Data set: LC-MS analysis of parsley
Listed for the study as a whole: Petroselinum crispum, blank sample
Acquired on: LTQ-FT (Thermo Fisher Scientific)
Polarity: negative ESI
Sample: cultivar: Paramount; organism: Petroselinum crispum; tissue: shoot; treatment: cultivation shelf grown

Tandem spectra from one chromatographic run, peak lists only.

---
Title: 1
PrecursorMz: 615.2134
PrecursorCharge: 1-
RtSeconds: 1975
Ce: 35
peak_list:
  191.1867: 86
  213.0158: 206
  221.2136: 92
  262.8930: 168
  263.9133: 319
  428.2844: 143
  431.0710: 195
  470.2341: 116
  474.4569: 256
  479.2693: 397
  481.0201: 93
  494.1295: 558
  495.1437: 153
  496.0840: 131
  500.5817: 524
  501.3556: 289
  515.2668: 124
  518.2823: 409
  550.3538: 149
  572.2468: 319
  579.5259: 143
  584.5452: 61
  594.9075: 339
  597.5588: 999
  598.6241: 256

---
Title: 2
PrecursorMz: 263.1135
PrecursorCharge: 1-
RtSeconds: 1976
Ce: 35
peak_list:
  80.8813: 126
  96.8678: 999
  121.9587: 215
  164.0072: 64
  174.8618: 188
  185.1218: 50
  189.1478: 72
  217.1783: 162
  219.2466: 245
  220.0461: 76
  234.9198: 67
  245.1926: 132
  248.0465: 64

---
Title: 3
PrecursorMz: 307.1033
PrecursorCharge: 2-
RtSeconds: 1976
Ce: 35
peak_list:
  128.9805: 314
  189.0735: 512
  210.0434: 82
  216.8945: 257
  219.3094: 898
  255.3753: 145
  263.1691: 805
  273.1122: 103
  287.1738: 104
  289.1510: 369
  291.1042: 231
  292.1750: 999

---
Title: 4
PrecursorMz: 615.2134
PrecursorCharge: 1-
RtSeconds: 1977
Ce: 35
peak_list:
  263.0388: 653
  287.2095: 341
  307.2815: 999
  381.2729: 125
  393.4245: 379
  407.4511: 276
  453.1750: 195
  455.4708: 64
  480.2122: 287
  481.2292: 513
  484.4858: 188
  499.3527: 469
  519.2373: 671
  584.0237: 149
  597.4179: 119

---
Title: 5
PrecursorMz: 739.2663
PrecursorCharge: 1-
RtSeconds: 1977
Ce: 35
peak_list:
  262.9937: 57
  431.2459: 999

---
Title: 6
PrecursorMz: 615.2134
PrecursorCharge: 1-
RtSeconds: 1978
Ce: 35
peak_list:
  197.0403: 85
  262.9640: 447
  263.9603: 119
  305.8864: 87
  308.0474: 82
  429.3267: 129
  438.7789: 41
  468.0839: 170
  482.0917: 117
  484.4389: 57
  528.1353: 59
  541.9987: 48
  556.3198: 163
  559.2392: 55
  579.1678: 105
  584.2313: 351
  598.3168: 999

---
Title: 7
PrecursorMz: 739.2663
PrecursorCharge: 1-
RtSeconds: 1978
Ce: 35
peak_list:
  262.8723: 51
  431.1986: 999

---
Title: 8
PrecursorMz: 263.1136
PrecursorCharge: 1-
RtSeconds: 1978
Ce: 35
peak_list:
  79.9327: 71
  96.9299: 999
  120.9439: 174
  147.0125: 40
  165.2016: 105
  203.1883: 115
  217.0517: 259
  219.0407: 211
  221.1099: 51
  235.2885: 107
  245.0101: 328

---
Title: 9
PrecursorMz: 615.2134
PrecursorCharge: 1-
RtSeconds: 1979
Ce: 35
peak_list:
  263.0878: 608
  453.4376: 147
  500.5101: 437
  536.3314: 411
  571.2573: 197
  574.2626: 267
  597.5115: 999

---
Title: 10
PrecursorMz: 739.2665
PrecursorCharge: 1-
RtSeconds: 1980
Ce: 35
peak_list:
  431.2300: 999

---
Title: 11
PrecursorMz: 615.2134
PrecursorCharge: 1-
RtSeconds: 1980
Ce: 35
peak_list:
  221.2086: 97
  222.2429: 50
  262.9122: 999
  263.9253: 487
  306.7375: 478
  307.7183: 404
  340.2025: 78
  344.9885: 49
  440.2881: 65
  469.1744: 49
  499.0125: 40
  550.4941: 49
  571.4253: 54
  597.1347: 96

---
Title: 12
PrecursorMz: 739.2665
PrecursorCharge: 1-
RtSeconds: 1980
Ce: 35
peak_list:
  262.9030: 73
  431.2048: 999
  432.2584: 280

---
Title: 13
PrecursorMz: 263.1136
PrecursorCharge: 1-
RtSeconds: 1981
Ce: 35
peak_list:
  96.8633: 999
  127.0568: 109
  140.9812: 65
  145.1304: 333
  162.9396: 90
  174.9983: 129
  183.0358: 42
  201.1771: 170
  219.1942: 251
  220.2008: 59
  227.1486: 94
  235.1467: 152
  244.1411: 43
  245.2288: 441
  248.0450: 40

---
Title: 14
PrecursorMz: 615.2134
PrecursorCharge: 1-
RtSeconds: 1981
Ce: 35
peak_list:
  262.8131: 999
  306.9434: 435
  437.4871: 210
  438.4920: 113
  521.3788: 652
  529.4883: 126
  565.3100: 169
  571.1970: 739
  571.8538: 179
  597.3705: 307
  598.2387: 142

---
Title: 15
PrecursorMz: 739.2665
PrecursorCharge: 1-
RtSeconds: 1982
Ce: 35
peak_list:
  262.9941: 44
  431.2411: 999

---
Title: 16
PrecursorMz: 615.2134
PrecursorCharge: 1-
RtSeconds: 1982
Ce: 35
peak_list:
  221.1440: 129
  262.9227: 999
  263.9549: 474
  306.0893: 86
  306.9057: 610
  307.8352: 201
  469.1620: 64
  483.2118: 40
  523.4309: 61
  538.1212: 47
  571.3193: 61
  572.5553: 155
  587.3046: 65
  597.2394: 47

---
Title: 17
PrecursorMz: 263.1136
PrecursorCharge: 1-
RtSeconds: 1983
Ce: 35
peak_list:
  96.9062: 962
  99.0216: 207
  118.8534: 124
  124.8600: 87
  136.9625: 227
  145.0156: 745
  147.0468: 95
  150.9661: 54
  156.9406: 209
  161.1985: 80
  171.0403: 193
  174.9256: 351
  188.1226: 66
  189.0137: 88
  191.1155: 75
  200.9388: 98
  203.0462: 880
  204.8902: 117
  217.1029: 393
  219.1430: 342
  220.0465: 384
  221.2455: 516
  231.2220: 46
  243.0670: 64
  245.0367: 999
  248.0665: 70

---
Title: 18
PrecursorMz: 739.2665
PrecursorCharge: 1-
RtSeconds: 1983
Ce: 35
peak_list:
  262.9819: 58
  431.2718: 802
  432.2555: 999

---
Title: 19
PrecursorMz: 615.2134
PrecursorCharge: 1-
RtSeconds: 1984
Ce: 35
peak_list:
  221.1245: 65
  262.9422: 999
  306.1091: 329
  306.8789: 594
  307.9946: 40
  429.1479: 43
  525.1007: 55
  529.0867: 80
  585.1786: 109
  597.3558: 123

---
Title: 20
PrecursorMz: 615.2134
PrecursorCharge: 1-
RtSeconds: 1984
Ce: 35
peak_list:
  207.1837: 44
  221.2252: 167
  262.9225: 956
  264.0829: 597
  293.7969: 45
  302.1399: 81
  306.7229: 999
  307.7645: 295
  480.3807: 60
  482.2295: 45
  499.2003: 81
  529.6866: 70
  580.4892: 55
  597.2964: 187
  598.3312: 50
  606.5096: 41
  607.4788: 61

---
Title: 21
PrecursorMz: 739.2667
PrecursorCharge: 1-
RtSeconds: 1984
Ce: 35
peak_list:
  262.8915: 55
  431.3165: 999

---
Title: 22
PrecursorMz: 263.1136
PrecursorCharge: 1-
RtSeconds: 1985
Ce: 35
peak_list:
  96.9202: 999
  129.8544: 111
  137.0222: 301
  175.0655: 194
  203.1793: 118
  204.9720: 390
  235.1146: 247
  244.9833: 377

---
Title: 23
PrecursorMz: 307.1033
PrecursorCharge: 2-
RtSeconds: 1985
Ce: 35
peak_list:
  96.7148: 292
  113.0307: 183
  127.2632: 121
  143.9120: 80
  165.2156: 46
  186.8655: 164
  189.2327: 406
  191.9366: 223
  204.2024: 112
  215.0005: 306
  218.8068: 203
  227.4362: 112
  237.1862: 387
  255.4413: 102
  262.0891: 113
  262.9474: 182
  277.1077: 83
  289.1054: 999

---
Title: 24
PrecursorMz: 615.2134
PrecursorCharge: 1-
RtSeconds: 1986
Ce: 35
peak_list:
  224.9997: 105
  343.1819: 86
  428.9463: 426
  443.3353: 99
  453.2795: 150
  500.5269: 196
  509.1225: 118
  515.4290: 54
  529.4276: 182
  533.0534: 44
  537.3015: 95
  579.0287: 76
  584.6377: 229
  597.2755: 999

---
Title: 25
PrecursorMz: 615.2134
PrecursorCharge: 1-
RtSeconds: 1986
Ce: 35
peak_list:
  230.0925: 181
  262.2712: 181
  264.2438: 141
  305.3157: 356
  383.8633: 83
  436.2681: 331
  446.1462: 176
  454.3447: 63
  471.2606: 122
  483.8569: 135
  485.5847: 434
  487.4925: 343
  491.2235: 239
  500.5588: 344
  520.1051: 252
  524.1519: 210
  557.4459: 670
  558.8527: 213
  571.2587: 479
  572.1033: 330
  586.0662: 200
  595.1696: 999
  597.5210: 372
  598.4907: 243

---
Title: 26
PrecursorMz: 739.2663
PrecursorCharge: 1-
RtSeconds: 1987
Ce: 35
peak_list:
  263.0386: 43
  431.2423: 999

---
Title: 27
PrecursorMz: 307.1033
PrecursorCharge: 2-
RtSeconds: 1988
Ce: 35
peak_list:
  96.8958: 113
  118.8090: 124
  136.0075: 999
  136.8756: 122
  142.0620: 42
  159.0769: 125
  167.0467: 67
  173.0707: 85
  187.0872: 96
  189.2288: 349
  215.1180: 84
  219.3472: 263
  227.3065: 52
  246.3194: 263
  247.2992: 84
  255.2018: 138
  260.9888: 106
  262.9347: 92
  271.5014: 110
  280.2361: 181
  289.3817: 56

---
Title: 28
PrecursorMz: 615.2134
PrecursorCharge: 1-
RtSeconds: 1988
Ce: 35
peak_list:
  199.1277: 83
  263.0927: 211
  431.3481: 174
  439.2699: 158
  477.4845: 79
  485.9526: 266
  499.3674: 999
  527.5391: 201
  571.2720: 596
  573.0020: 145
  588.1880: 181
  596.9025: 48

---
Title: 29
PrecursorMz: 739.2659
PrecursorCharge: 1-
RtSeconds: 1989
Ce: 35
peak_list:
  262.9700: 46
  431.2266: 999

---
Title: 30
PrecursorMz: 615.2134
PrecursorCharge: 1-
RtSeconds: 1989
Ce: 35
peak_list:
  248.1180: 173
  253.2347: 254
  255.9567: 278
  306.8728: 566
  395.3073: 201
  413.4449: 221
  429.2925: 369
  432.4119: 255
  482.4713: 451
  495.2109: 298
  499.1366: 191
  500.4597: 123
  519.9711: 103
  530.1957: 369
  550.1374: 289
  556.4516: 355
  561.8406: 325
  571.2643: 75
  572.2861: 451
  580.2614: 119
  597.4048: 740
  598.4349: 999
  599.3048: 725
  607.4387: 215

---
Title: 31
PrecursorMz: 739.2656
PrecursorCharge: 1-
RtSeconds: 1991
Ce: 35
peak_list:
  262.9736: 48
  431.2268: 999

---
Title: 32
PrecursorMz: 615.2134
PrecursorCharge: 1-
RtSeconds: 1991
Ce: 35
peak_list:
  313.3642: 588
  314.9924: 287
  316.3619: 173
  389.9274: 489
  431.4386: 342
  435.2955: 380
  455.0401: 846
  476.3327: 101
  494.2764: 267
  498.2601: 737
  499.4551: 999
  525.1714: 620
  529.2069: 624
  552.9224: 703
  559.9688: 142
  569.4224: 465
  571.4528: 141
  579.2492: 194
  593.2934: 421
  597.7711: 675

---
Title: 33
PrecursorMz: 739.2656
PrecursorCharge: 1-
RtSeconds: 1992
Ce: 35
peak_list:
  431.2477: 431
  432.3177: 999
  696.3936: 138

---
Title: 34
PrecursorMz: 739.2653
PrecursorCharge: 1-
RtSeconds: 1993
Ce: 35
peak_list:
  262.9786: 40
  431.2938: 999

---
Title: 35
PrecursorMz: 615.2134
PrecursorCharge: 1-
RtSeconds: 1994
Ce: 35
peak_list:
  211.1448: 91
  307.0630: 90
  340.3774: 123
  348.9375: 41
  417.2703: 132
  428.9214: 41
  431.1897: 999
  438.2830: 100
  453.3824: 54
  455.3383: 125
  465.4095: 60
  482.9002: 97
  499.4916: 168
  517.2700: 41
  525.2819: 201
  527.2557: 103
  529.3009: 48
  555.3914: 119
  559.2709: 50
  569.0831: 315
  571.3192: 212
  597.0857: 591
  597.8400: 180
  605.8947: 88

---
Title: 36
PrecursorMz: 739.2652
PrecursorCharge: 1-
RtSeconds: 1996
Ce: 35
peak_list:
  263.0159: 50
  431.3041: 999

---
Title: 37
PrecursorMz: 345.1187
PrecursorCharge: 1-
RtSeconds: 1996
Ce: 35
peak_list:
  299.1094: 999

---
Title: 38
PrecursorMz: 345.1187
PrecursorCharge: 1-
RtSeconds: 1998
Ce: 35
peak_list:
  299.1420: 999

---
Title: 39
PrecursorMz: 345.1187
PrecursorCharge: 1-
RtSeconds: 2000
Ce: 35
peak_list:
  299.1649: 999

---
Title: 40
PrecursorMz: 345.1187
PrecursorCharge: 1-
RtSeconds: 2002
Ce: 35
peak_list:
  299.1325: 999

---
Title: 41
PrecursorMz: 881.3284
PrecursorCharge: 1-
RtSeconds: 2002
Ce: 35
peak_list:
  259.0383: 73
  290.1779: 60
  329.3829: 63
  337.9333: 245
  405.2681: 999
  428.7028: 73
  431.1566: 835
  448.9573: 936
  481.4404: 135
  493.2949: 73
  532.4465: 80
  538.2513: 246
  578.2131: 158
  586.4057: 80
  618.1354: 77
  704.5878: 300
  760.4364: 114
  763.2610: 162
  768.4928: 96
  782.5408: 93
  794.4785: 195
  795.3358: 206
  801.3981: 311
  804.6912: 84
  821.7025: 223
  836.7656: 811
  837.5320: 222
  863.6320: 779

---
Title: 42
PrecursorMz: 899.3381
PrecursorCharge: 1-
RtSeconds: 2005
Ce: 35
peak_list:
  345.3624: 63
  363.2835: 44
  405.2484: 999
  448.3101: 54
  449.0710: 336
  689.9697: 41
  854.9222: 60

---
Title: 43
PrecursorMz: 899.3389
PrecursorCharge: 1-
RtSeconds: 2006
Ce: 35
peak_list:
  342.0137: 57
  345.2461: 143
  405.1862: 999
  449.0145: 934
  534.2877: 41
  560.4354: 79
  577.0359: 68
  725.4124: 49
  839.2775: 50
  854.9182: 77
  855.9579: 65

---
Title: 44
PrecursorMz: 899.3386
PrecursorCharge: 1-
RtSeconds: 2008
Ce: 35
peak_list:
  297.0802: 40
  345.2263: 185
  363.3171: 136
  405.1467: 999
  448.9195: 682
  548.3506: 52
  594.7752: 43
  707.8250: 55
  812.3220: 73
  813.7856: 40
  855.2548: 47
  880.3375: 44

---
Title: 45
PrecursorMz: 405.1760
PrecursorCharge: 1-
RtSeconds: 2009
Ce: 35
peak_list:
  160.9234: 41
  243.1812: 47
  267.1352: 66
  317.1725: 84
  345.2236: 999
  363.2728: 138

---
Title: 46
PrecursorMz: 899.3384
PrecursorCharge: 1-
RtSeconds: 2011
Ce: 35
peak_list:
  345.3284: 124
  356.3010: 42
  363.0624: 63
  405.1544: 999
  448.8942: 480
  768.5529: 70
  812.9830: 51
  854.5449: 111
  878.1413: 47
  881.3737: 217

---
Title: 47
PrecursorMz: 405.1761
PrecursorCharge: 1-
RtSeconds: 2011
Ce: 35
peak_list:
  160.9812: 53
  243.0721: 45
  267.1124: 55
  317.1645: 131
  345.1395: 999
  359.0736: 44
  363.1774: 131
  387.1807: 79

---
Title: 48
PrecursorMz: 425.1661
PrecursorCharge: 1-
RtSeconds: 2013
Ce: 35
peak_list:
  219.0281: 41
  263.0574: 138
  293.1609: 621
  338.9061: 50
  349.0405: 46
  363.3087: 63
  379.2769: 999
  381.2769: 202
  383.1538: 97
  405.2274: 71
  407.3173: 145

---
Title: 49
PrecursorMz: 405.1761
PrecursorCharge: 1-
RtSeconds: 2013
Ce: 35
peak_list:
  267.2034: 87
  317.1024: 72
  345.2114: 999
  363.1807: 170

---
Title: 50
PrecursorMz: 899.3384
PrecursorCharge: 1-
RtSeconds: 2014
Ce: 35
peak_list:
  345.2452: 122
  405.2339: 999
  448.9664: 434
  541.6827: 48
  853.2947: 42

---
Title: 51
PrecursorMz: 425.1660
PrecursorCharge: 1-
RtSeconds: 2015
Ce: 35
peak_list:
  379.2882: 999
